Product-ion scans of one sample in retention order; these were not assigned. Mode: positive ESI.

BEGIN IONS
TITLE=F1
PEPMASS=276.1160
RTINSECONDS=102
83.997 14
103.011 4
120.041 100
121.045 8
186.063 11
231.091 15
END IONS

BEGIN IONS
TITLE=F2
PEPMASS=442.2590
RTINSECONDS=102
70.014 15
86.049 9
133.024 19
169.103 100
170.106 10
183.121 16
197.102 54
198.104 7
211.119 26
232.107 23
312.142 10
329.168 56
330.169 8
442.259 12
END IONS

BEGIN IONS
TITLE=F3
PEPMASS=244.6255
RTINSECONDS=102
70.014 100
83.997 38
84.033 57
86.049 39
110.029 39
120.041 92
125.032 20
129.065 39
130.049 68
147.078 69
181.068 72
197.103 45
198.105 15
217.109 38
END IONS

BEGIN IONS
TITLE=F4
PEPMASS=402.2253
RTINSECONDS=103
72.030 22
86.049 30
110.029 9
129.065 56
133.024 100
134.028 5
143.083 16
157.065 14
171.083 49
172.085 7
215.079 6
232.106 17
298.090 6
316.102 13
END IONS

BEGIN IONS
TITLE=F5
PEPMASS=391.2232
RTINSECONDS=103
70.014 22
120.041 65
129.065 19
130.012 14
130.049 22
147.042 30
147.078 45
217.110 16
226.131 15
230.116 20
244.108 53
244.145 100
245.147 14
391.225 15
END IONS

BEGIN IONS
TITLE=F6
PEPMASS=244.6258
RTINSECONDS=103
70.014 97
83.997 34
84.033 42
86.049 46
110.030 40
120.041 100
125.033 14
129.064 31
130.049 50
147.078 56
181.068 57
197.101 44
198.104 13
217.109 28
END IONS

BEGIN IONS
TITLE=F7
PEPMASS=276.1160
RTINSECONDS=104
83.997 12
103.012 5
116.946 3
120.041 100
121.044 9
186.063 10
231.090 14
259.090 3
END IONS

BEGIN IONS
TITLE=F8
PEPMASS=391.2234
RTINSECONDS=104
70.014 28
84.034 13
120.041 62
129.065 20
130.049 21
147.042 35
147.078 43
217.108 14
226.132 17
230.116 18
244.108 49
244.144 100
245.110 14
391.225 15
END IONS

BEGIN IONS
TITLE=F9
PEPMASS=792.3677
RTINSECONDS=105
226.095 23
235.060 8
261.101 8
304.089 17
322.101 25
341.133 10
358.160 100
359.163 17
407.195 18
417.180 26
435.191 32
436.193 8
660.311 8
792.367 74
END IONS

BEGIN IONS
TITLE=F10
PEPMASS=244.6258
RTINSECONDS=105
70.014 100
83.996 23
84.033 34
86.049 32
110.030 31
120.041 88
125.032 12
129.065 33
130.049 56
147.078 53
181.067 48
197.102 27
217.109 30
235.097 10
END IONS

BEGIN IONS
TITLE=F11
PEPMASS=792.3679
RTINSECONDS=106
226.095 24
235.060 12
261.101 7
304.088 13
322.100 28
341.132 12
358.160 100
359.164 14
389.184 8
407.194 15
417.180 26
435.192 31
436.195 8
792.369 70
END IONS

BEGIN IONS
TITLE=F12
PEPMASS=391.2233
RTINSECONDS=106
70.014 29
84.033 15
120.041 78
129.064 25
130.049 17
147.042 49
147.078 41
217.109 21
226.132 19
230.115 26
244.108 61
244.144 100
245.108 17
391.224 17
END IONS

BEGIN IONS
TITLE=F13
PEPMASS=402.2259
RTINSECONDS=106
70.014 10
72.030 15
84.033 12
86.050 52
110.030 25
129.065 51
133.024 100
143.083 22
157.065 22
171.082 48
215.077 12
232.108 15
298.090 13
316.102 36
END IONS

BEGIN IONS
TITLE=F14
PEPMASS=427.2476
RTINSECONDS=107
70.014 31
86.049 14
98.016 12
110.030 15
126.016 16
183.120 100
195.086 15
211.119 50
217.094 15
233.127 22
302.134 40
314.157 14
330.189 38
427.248 48
END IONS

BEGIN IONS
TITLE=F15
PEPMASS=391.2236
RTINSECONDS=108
70.014 30
120.041 75
129.065 23
130.012 20
130.049 22
147.042 50
147.078 47
217.109 24
226.132 14
230.116 17
244.109 77
244.145 100
245.109 14
391.224 19
END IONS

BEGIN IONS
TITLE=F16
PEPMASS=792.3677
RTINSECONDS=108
226.096 23
235.060 10
261.101 7
304.089 11
322.100 25
341.133 11
358.161 100
359.165 18
407.196 13
417.180 19
435.193 31
436.195 8
660.308 9
792.368 67
END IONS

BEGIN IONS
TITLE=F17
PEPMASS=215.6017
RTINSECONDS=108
70.014 19
84.033 68
118.026 19
130.028 100
132.043 19
132.922 23
142.030 11
144.046 44
146.026 36
150.935 40
159.059 55
170.029 36
173.955 13
188.042 43
END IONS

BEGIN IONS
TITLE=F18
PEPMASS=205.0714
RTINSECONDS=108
91.009 23
103.012 31
105.026 8
110.030 11
114.001 19
118.025 12
120.041 100
130.028 16
131.012 9
132.043 23
143.038 9
146.026 7
162.987 8
181.001 9
END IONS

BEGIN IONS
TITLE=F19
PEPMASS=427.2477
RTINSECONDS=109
70.014 38
86.049 16
98.016 15
126.017 18
183.121 100
184.123 12
195.085 16
211.119 54
217.094 14
233.127 22
302.134 25
314.156 13
330.189 40
427.249 46
END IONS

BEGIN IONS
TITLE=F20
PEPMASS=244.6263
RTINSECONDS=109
70.014 100
83.996 14
84.034 44
86.050 22
110.030 30
120.041 90
125.032 18
129.065 33
130.049 51
147.079 62
181.068 70
197.101 13
200.991 10
217.109 25
END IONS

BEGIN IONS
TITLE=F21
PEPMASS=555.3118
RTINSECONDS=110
86.050 7
126.017 10
147.042 22
183.120 23
195.086 16
211.119 24
248.103 45
308.182 17
312.177 17
409.237 11
440.244 7
458.256 32
459.258 7
555.312 100
END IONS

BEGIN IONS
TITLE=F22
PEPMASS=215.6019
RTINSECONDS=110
70.014 15
84.033 61
118.025 16
130.028 100
132.043 16
132.921 28
142.030 13
144.046 39
146.025 41
150.935 50
159.059 46
170.030 33
173.954 11
188.042 33
END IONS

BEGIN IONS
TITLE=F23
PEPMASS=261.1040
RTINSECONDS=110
70.014 17
91.008 12
98.931 27
107.007 100
110.030 13
113.030 17
116.946 21
119.009 12
120.041 15
134.959 13
136.039 65
154.040 42
155.048 41
261.104 15
END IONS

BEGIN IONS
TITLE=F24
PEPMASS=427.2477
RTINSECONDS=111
70.014 33
98.016 13
126.016 18
183.120 100
184.124 13
195.086 15
211.119 52
217.094 15
233.127 20
302.134 14
312.177 13
314.157 12
330.189 40
427.247 44
END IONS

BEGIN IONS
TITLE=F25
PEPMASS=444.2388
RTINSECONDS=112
70.014 12
86.049 9
130.012 11
147.042 50
169.103 26
173.099 26
183.120 7
197.102 16
211.120 7
227.080 12
232.107 7
244.108 100
245.111 13
329.168 13
END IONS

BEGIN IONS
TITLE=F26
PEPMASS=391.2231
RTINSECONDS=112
70.014 29
120.041 90
129.064 21
130.012 21
130.049 21
147.041 68
147.078 38
217.108 17
230.117 18
244.108 100
244.145 93
245.110 25
245.147 14
391.223 15
END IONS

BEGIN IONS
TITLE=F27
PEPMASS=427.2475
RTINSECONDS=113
70.014 35
86.049 14
98.016 15
126.017 17
183.120 100
184.124 13
195.086 15
211.119 52
217.094 18
233.127 23
312.178 11
314.157 13
330.189 42
427.248 52
END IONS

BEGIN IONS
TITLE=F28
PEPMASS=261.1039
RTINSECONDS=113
70.014 11
91.009 6
98.931 7
107.007 100
108.011 8
113.030 17
116.946 6
119.010 8
136.039 60
147.009 6
154.041 41
155.048 36
188.079 8
261.104 12
END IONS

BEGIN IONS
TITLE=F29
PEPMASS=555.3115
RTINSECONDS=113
126.017 11
147.042 17
167.087 8
183.121 23
195.086 13
211.120 22
248.103 46
308.181 18
312.177 16
409.236 13
440.243 7
458.255 27
459.258 7
555.312 100
END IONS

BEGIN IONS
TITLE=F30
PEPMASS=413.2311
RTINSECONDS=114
70.014 37
98.015 17
126.017 14
147.042 33
171.082 68
195.086 15
199.081 73
219.110 88
244.108 50
314.156 25
316.172 100
317.175 16
333.041 31
413.231 59
END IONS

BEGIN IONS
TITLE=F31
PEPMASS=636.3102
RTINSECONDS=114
110.030 56
181.079 7
209.079 14
333.040 9
355.161 27
375.053 12
391.199 62
392.202 14
419.196 84
420.198 19
462.239 13
490.236 33
491.241 7
636.311 100
END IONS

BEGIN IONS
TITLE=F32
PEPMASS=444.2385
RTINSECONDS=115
70.014 11
86.050 6
130.012 12
147.042 47
148.046 3
169.103 11
173.098 25
183.121 3
197.102 6
211.120 4
227.080 11
244.108 100
245.111 12
329.168 5
END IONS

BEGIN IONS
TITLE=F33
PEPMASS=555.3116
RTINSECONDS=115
126.016 10
147.042 16
167.087 7
183.120 21
195.086 13
211.119 23
248.103 42
308.182 14
312.177 16
409.236 12
427.248 7
458.255 30
459.259 6
555.312 100
END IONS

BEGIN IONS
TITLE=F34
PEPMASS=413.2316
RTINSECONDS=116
70.014 50
98.016 17
126.017 17
147.043 23
169.103 14
171.083 74
199.082 71
217.094 17
219.110 84
244.108 29
314.156 19
316.172 100
333.040 49
413.231 72
END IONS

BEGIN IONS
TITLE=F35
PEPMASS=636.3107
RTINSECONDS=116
110.030 51
181.078 5
209.078 15
333.040 7
355.161 25
375.054 13
391.199 57
392.202 13
419.196 80
420.199 20
462.239 12
490.236 26
491.239 7
636.310 100
END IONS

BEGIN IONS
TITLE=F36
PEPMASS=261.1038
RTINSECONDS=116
70.014 11
91.009 5
98.016 5
98.931 6
107.007 100
108.011 7
113.030 14
119.009 9
136.039 57
147.010 6
154.041 38
155.048 30
188.079 8
261.104 9
END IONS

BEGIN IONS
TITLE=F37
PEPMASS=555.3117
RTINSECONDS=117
126.017 12
147.042 18
167.086 7
183.121 23
195.086 15
211.119 22
248.103 43
308.182 16
312.177 18
409.236 12
440.244 7
458.255 30
459.257 8
555.312 100
END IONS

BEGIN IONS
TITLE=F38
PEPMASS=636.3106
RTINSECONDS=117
110.030 50
209.078 17
218.090 5
333.041 5
355.160 22
375.054 14
391.199 52
392.202 11
419.196 73
420.200 17
462.239 13
490.237 29
491.240 7
636.311 100
END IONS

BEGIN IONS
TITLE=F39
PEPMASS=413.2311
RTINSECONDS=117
70.014 51
98.016 26
126.016 21
169.102 23
171.082 77
195.086 22
199.082 75
219.109 74
244.109 29
314.157 22
316.172 100
317.175 20
333.039 44
413.232 80
END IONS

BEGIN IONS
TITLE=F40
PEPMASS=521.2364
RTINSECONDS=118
136.039 12
155.049 6
233.105 5
261.104 100
262.107 18
END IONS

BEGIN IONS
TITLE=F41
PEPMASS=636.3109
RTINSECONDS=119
110.030 53
209.078 16
333.039 9
355.161 24
375.053 13
391.199 50
392.202 11
419.196 73
420.198 17
462.241 9
490.236 27
491.238 6
618.299 4
636.311 100
END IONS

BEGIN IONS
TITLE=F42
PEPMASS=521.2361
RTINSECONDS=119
107.007 3
136.040 10
155.048 6
233.106 4
261.104 100
262.107 17
END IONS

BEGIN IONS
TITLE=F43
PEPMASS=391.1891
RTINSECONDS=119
70.014 25
120.041 70
129.064 14
130.012 27
130.048 13
147.042 59
147.078 23
217.109 16
226.131 10
227.079 14
244.108 100
244.145 55
245.111 20
245.147 9
END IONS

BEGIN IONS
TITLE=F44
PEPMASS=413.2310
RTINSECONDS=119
70.014 65
129.065 22
147.041 27
169.102 56
171.082 85
183.121 26
195.086 25
197.102 34
199.081 77
219.110 82
244.107 35
316.172 100
333.039 65
413.231 81
END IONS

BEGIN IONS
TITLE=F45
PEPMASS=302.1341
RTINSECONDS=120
70.014 92
84.033 19
110.029 45
120.041 12
129.065 21
130.027 100
131.030 13
146.025 24
151.051 12
159.059 21
170.030 17
188.043 54
235.085 15
244.144 12
END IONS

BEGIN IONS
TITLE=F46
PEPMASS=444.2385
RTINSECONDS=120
70.014 16
86.050 9
130.012 15
147.042 59
148.044 4
169.103 15
173.098 30
183.121 5
197.102 7
211.119 4
227.079 13
244.108 100
245.111 14
329.168 4
END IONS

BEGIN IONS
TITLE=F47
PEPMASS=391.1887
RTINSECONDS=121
70.014 27
84.033 7
120.041 61
129.064 15
130.012 27
130.049 9
147.042 67
147.078 22
217.109 16
226.131 8
227.080 17
244.108 100
244.144 48
245.109 18
END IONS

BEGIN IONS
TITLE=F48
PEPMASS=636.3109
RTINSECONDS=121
110.030 50
209.078 21
261.104 8
333.039 43
355.160 24
375.053 50
391.199 52
392.199 13
419.196 75
420.199 20
462.242 15
490.235 24
491.238 7
636.311 100
END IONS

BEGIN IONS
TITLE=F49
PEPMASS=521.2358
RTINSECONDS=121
136.039 11
155.049 5
233.105 4
261.104 100
262.108 16
END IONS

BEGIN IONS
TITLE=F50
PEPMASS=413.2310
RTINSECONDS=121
70.014 70
110.030 33
147.042 26
169.103 72
171.082 67
197.102 32
199.081 62
219.110 79
244.108 33
302.156 34
316.173 100
333.039 38
335.079 29
413.232 64
END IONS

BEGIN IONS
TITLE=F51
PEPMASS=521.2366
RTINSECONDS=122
136.039 12
155.048 5
233.106 3
261.104 100
262.107 17
END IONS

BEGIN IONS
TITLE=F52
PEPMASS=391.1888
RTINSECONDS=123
70.014 24
84.034 7
120.041 58
129.064 14
130.012 24
130.049 9
147.042 68
147.079 21
148.989 7
217.110 16
227.080 13
244.108 100
244.144 51
245.111 14
END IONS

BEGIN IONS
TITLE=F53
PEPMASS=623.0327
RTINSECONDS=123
335.079 13
336.081 10
360.677 10
377.092 12
383.109 16
393.960 13
413.969 9
415.964 11
455.981 14
475.988 13
477.985 25
540.003 70
558.015 24
623.033 100
END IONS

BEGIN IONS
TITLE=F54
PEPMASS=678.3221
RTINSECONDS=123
147.042 12
235.061 22
244.108 100
245.111 10
261.105 8
304.088 37
322.100 77
323.103 11
389.181 14
407.195 28
417.180 31
435.192 44
436.197 10
678.324 34
END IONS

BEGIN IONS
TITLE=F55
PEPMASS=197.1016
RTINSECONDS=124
70.014 45
72.030 12
84.033 15
98.016 13
100.032 17
103.011 47
120.041 100
124.074 33
132.921 13
150.935 22
153.033 13
154.040 95
169.103 24
197.102 39
END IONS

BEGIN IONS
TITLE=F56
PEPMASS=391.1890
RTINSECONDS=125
70.014 26
120.042 58
129.064 16
130.012 20
130.049 10
147.042 65
147.079 23
197.102 30
217.109 15
226.133 9
227.079 16
244.108 100
244.145 48
245.111 18
END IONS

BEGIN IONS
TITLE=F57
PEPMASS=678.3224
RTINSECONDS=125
147.042 12
235.060 26
244.108 100
245.110 13
304.089 45
322.100 85
323.103 12
389.184 17
407.195 39
417.180 47
418.182 10
435.192 59
436.195 13
678.321 52
END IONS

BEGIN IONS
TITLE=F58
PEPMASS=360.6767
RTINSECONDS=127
83.997 11
84.033 19
110.030 91
116.030 56
129.065 70
156.045 23
176.088 18
226.095 18
235.097 12
251.129 11
317.066 26
335.078 100
336.082 19
337.138 12
END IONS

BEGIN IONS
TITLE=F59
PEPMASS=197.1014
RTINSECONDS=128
70.014 29
72.030 9
98.016 14
100.032 12
120.041 10
124.074 36
137.034 5
141.103 12
150.935 5
153.033 16
154.040 100
155.045 9
169.103 26
197.102 41
END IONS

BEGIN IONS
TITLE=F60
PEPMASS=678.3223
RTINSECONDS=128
147.042 11
235.060 38
244.108 100
245.111 12
304.088 65
322.100 84
323.103 14
389.183 23
407.195 47
417.180 70
418.183 15
435.192 81
436.194 18
678.323 83
END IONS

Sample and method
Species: Pseudomonas fluorescens
Acquired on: impact HD
Sample: medium: DSMZ medium 535; strain: DSM 106121; extract: methanol; setting: growth temperature 30 C
Study: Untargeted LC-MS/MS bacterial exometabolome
